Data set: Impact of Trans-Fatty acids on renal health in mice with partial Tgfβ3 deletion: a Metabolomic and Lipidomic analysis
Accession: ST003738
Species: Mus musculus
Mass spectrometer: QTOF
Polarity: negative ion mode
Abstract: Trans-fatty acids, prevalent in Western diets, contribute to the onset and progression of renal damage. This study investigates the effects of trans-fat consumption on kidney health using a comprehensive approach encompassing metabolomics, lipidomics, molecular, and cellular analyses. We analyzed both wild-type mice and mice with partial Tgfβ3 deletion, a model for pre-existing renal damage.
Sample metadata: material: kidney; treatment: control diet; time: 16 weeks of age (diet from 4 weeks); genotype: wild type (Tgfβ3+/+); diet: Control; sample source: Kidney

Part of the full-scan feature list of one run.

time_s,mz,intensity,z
904,836.583,2.3e5,1
904,904.568,9.8e3,1
906,807.585,4.2e3,-
907,804.578,1.9e5,1
907,982.515,5.8e3,1
907,962.136,4.1e3,-
908,872.563,8.2e3,1
914,772.530,1.0e5,1
914,840.516,5.2e3,1
916,788.579,7.0e3,1
916,918.458,4.4e3,1
918,887.565,2.8e4,1
923,812.576,2.0e4,1
924,748.529,4.3e4,1
924,786.529,1.8e4,1
925,832.510,8.7e3,1
925,725.531,4.1e3,1
926,810.531,2.0e5,1
926,910.455,6.8e3,-
927,858.526,5.3e3,1
928,790.540,9.9e4,1
928,955.452,5.4e3,1
928,936.466,4.7e3,1
932,742.540,6.1e4,1
935,862.596,1.3e4,1
937,223.028,2.6e4,-
937,902.513,7.5e3,1
938,766.542,7.5e5,1
938,834.527,4.0e4,1
938,912.468,3.5e4,1
938,911.462,2.2e4,-
938,980.455,9.0e3,1
938,979.449,4.3e3,-
938,1044.932,3.9e3,-
939,239.060,8.0e3,1
939,860.584,6.5e3,1
939,897.486,5.0e3,1
940,91.022,4.0e3,-
941,224.029,5.7e3,-
951,977.132,7.1e3,-
